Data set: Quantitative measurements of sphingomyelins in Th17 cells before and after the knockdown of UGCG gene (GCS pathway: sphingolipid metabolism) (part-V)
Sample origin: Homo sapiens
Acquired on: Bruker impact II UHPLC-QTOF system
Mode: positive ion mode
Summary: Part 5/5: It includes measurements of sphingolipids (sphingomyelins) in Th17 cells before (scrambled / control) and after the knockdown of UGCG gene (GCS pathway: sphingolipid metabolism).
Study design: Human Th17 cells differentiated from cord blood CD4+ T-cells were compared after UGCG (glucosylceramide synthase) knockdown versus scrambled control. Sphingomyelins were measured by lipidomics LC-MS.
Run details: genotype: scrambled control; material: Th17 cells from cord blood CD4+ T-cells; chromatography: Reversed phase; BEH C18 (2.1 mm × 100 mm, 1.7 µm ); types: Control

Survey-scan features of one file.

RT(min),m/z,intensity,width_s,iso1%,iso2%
4.19,433.237,2.1e3,7,-,-
4.19,435.233,1.1e3,4,-,-
4.19,824.562,1.0e3,7,117,-
4.20,381.295,6.1e3,5,25,-
4.20,341.303,2.9e3,5,33,-
4.20,750.523,1.9e3,5,59,-
4.20,802.549,1.2e3,7,74,-
4.20,267.265,8.6e2,5,-,-
4.21,359.312,3.8e3,5,26,-
4.21,494.437,1.2e3,9,45,-
4.21,734.551,8.6e2,6,70,-
4.21,566.458,2.1e3,4,46,-
4.21,372.099,9.6e2,6,-,-
4.22,939.587,2.7e3,4,61,18
4.22,537.384,1.5e3,5,54,-
4.22,379.203,1.4e3,5,34,52
4.22,478.174,1.4e3,4,39,30
4.22,1036.760,1.1e3,5,66,-
4.22,953.546,8.6e2,6,-,-
4.23,371.099,2.3e3,7,-,-
4.23,800.577,1.3e3,9,55,-
4.24,392.370,2.1e3,4,24,-
4.24,780.536,1.6e3,7,70,-
4.24,992.735,1.3e3,4,59,-
4.25,505.386,5.3e3,5,59,-
4.25,395.252,1.2e3,5,-,-
4.25,240.965,1.1e3,39,-,-
4.25,401.338,9.9e2,6,-,-
4.26,759.024,1.4e3,8,-,-
4.26,407.199,1.3e3,12,-,-
4.27,448.115,2.8e3,4,28,58
4.27,450.412,2.6e3,6,32,-
4.27,522.432,2.2e3,5,36,-
4.27,489.141,1.8e3,4,28,57
4.27,433.385,4.4e3,6,31,-
4.27,538.141,1.6e3,4,43,47
4.27,331.264,1.2e3,8,-,-
4.27,596.504,9.4e2,5,-,-
4.27,325.310,8.6e2,3,-,-
4.28,483.373,3.8e3,5,53,-
4.28,331.318,2.4e3,5,-,-
4.28,521.114,2.2e3,4,53,48
4.28,307.031,2.0e3,4,-,-
4.28,948.710,1.9e3,4,47,-
4.28,515.368,9.1e2,8,-,-
4.28,949.711,7.8e2,5,-,-
4.29,723.138,2.1e3,4,-,-
4.29,660.395,2.0e3,5,40,-
4.29,353.299,1.3e3,6,32,-
4.29,644.421,9.4e2,5,39,-
4.29,845.583,8.8e2,7,84,-
4.29,796.372,8.0e2,4,-,-
4.30,724.138,1.6e3,4,60,-
4.30,686.412,9.8e2,6,-,-
4.30,687.415,8.1e2,4,-,-
4.31,904.686,2.1e3,4,52,-
4.31,478.406,1.9e3,5,48,-
4.31,736.510,1.6e3,8,80,-
4.31,968.676,1.1e3,5,60,-
4.32,461.360,2.1e3,4,47,-
4.32,983.554,2.1e3,4,72,30
4.32,473.314,1.0e3,5,-,-
4.32,552.479,9.9e2,7,55,-
4.33,714.496,1.7e3,7,72,-
4.33,423.320,7.8e2,6,-,-
4.34,860.661,2.8e3,5,42,18
4.34,527.264,1.1e3,5,-,-
4.34,692.984,1.0e3,7,-,-
4.35,459.299,5.8e3,4,31,8
4.35,489.309,2.7e3,4,35,-
4.35,476.325,2.0e3,4,42,-
4.35,562.246,1.6e3,5,34,46
4.35,481.281,1.4e3,4,35,-
4.35,517.352,9.8e2,4,-,-
4.36,497.254,4.3e3,4,39,12
4.36,457.305,2.7e3,5,39,-
4.36,441.331,1.8e3,5,35,-
4.36,439.340,9.5e2,5,-,-
4.36,417.354,8.1e2,4,-,-
4.37,692.483,1.5e3,8,49,-
4.37,924.653,1.4e3,5,57,-
4.37,421.214,1.1e3,9,-,-
4.38,801.547,3.1e3,4,60,22
4.38,816.635,2.4e3,5,57,23
4.38,400.284,1.9e3,11,35,28
4.38,846.441,1.4e3,4,62,50
4.38,434.381,1.1e3,4,-,-
4.38,806.501,1.1e3,5,72,-
4.38,402.339,7.7e2,5,-,-
4.39,440.292,1.4e3,5,-,-
4.39,402.336,8.4e2,4,-,-
4.40,231.889,1.8e3,94,-,-
4.40,670.470,1.1e3,8,110,-
4.40,424.319,9.0e2,5,-,-
4.41,508.453,2.8e3,6,35,-
4.42,772.609,2.4e3,5,63,22
4.42,483.214,1.2e3,5,-,-
4.42,395.310,8.9e2,5,-,-
4.42,466.308,7.5e2,5,-,-
4.43,748.541,1.4e3,44,54,-
4.43,411.283,8.8e2,4,-,-
4.43,648.958,8.1e2,8,-,-
4.43,674.471,1.8e3,12,55,-
4.43,880.629,1.2e3,5,62,-
4.43,368.328,7.8e2,4,-,-
4.44,610.521,8.8e2,6,33,-
4.44,626.443,8.7e2,9,62,-
4.45,728.583,2.9e3,5,44,-
4.45,794.585,1.5e3,5,48,-
4.45,294.936,1.1e3,171,-,-
4.46,302.248,1.2e3,4,-,-
4.46,579.416,7.9e2,25,-,-
4.47,467.406,8.3e2,6,-,-
4.47,595.392,8.2e2,4,-,-
4.49,327.250,8.5e2,4,-,-
4.49,509.320,4.5e3,4,29,16
4.49,684.557,3.3e3,5,42,-
4.49,488.391,3.2e3,4,32,-
4.49,413.330,1.0e3,4,-,-
4.50,493.346,1.3e3,4,38,-
4.50,836.603,1.3e3,5,50,-
4.51,345.333,2.2e3,5,25,-
4.51,636.456,1.5e3,5,-,-
4.52,786.561,1.1e3,15,-,-
4.53,566.495,2.2e3,6,36,-
4.53,662.470,1.1e3,7,56,-
4.53,462.131,9.5e2,3,41,59
4.54,840.634,8.2e2,5,56,-
4.54,640.531,3.7e3,4,34,-
4.54,437.432,1.1e3,7,-,-
4.55,456.438,3.9e3,5,32,-
4.55,312.323,2.5e3,6,-,-
4.55,307.031,2.0e3,7,-,-
4.55,396.324,1.3e3,5,-,-
4.55,408.365,7.6e2,36,-,-
4.56,420.316,2.7e3,14,-,-
4.56,792.569,9.8e2,12,-,-
4.57,441.294,5.7e3,14,41,-
4.57,409.198,1.8e3,5,-,-
4.57,700.485,9.5e2,16,-,-
4.57,543.337,7.5e2,13,-,-
4.58,608.461,5.2e3,4,37,10
4.58,522.260,4.4e3,6,34,-
4.58,519.135,4.1e3,5,51,35
4.58,525.224,1.4e3,5,-,-
4.58,601.419,1.1e3,5,-,-
4.58,646.412,9.0e2,6,-,-
4.59,596.505,3.3e3,4,44,-
4.59,491.171,2.0e3,4,30,103
4.59,642.206,1.8e3,4,58,38
4.59,307.257,1.8e3,4,26,-
4.59,450.145,1.5e3,4,-,-
4.59,595.425,1.2e3,7,41,-
4.59,430.178,1.0e3,3,-,-
4.59,551.367,9.1e2,6,-,-
4.59,525.262,9.0e2,11,-,-
4.59,860.590,8.5e2,9,78,-
4.59,535.394,7.5e2,9,-,-
4.59,410.195,3.7e3,5,31,20
4.59,399.343,3.3e3,10,34,-
4.59,421.325,2.3e3,12,43,-
4.59,527.223,1.2e3,5,-,-
4.59,242.878,1.1e3,31,-,-
4.59,329.239,9.7e2,3,-,-
4.59,796.609,8.1e2,4,-,-
4.59,513.142,8.0e2,4,-,-
4.60,367.316,3.9e3,4,34,-
4.60,383.288,2.5e3,4,31,-
4.60,467.310,2.3e3,4,-,-
4.60,459.269,1.5e3,15,-,-
4.60,452.144,1.2e3,4,-,-
4.60,275.161,1.1e3,12,-,-
4.60,451.336,1.0e3,5,-,-
4.60,706.510,9.6e2,3,-,-
4.60,722.526,8.4e2,4,-,-
4.61,524.259,2.2e3,7,-,-
4.62,437.299,2.4e3,13,-,-
4.62,573.412,1.1e3,5,72,-
4.62,321.312,1.0e3,4,-,-
4.62,675.670,9.9e2,3,-,-
4.62,414.300,9.3e2,12,-,-
4.63,365.299,1.3e3,5,-,-
4.63,343.318,1.1e3,5,-,-
4.63,468.312,8.2e2,6,-,-
4.64,552.479,3.3e3,5,41,-
4.64,599.402,1.9e3,5,38,-
4.64,564.398,1.6e3,4,-,-
4.64,624.536,1.5e3,6,48,-
4.65,493.325,2.3e3,4,32,-
4.65,477.353,9.7e2,6,-,-
4.65,381.273,8.4e2,6,-,-
4.65,817.064,8.2e2,8,72,-
4.65,750.558,1.7e3,6,68,-
4.65,565.399,1.1e3,6,-,-
4.67,553.403,3.7e3,7,37,-
4.67,513.412,1.8e3,7,42,-
4.68,551.400,1.2e3,6,50,-
4.68,270.240,8.5e2,5,-,-
4.68,440.354,8.2e2,55,-,-
4.68,359.199,7.7e2,3,-,-
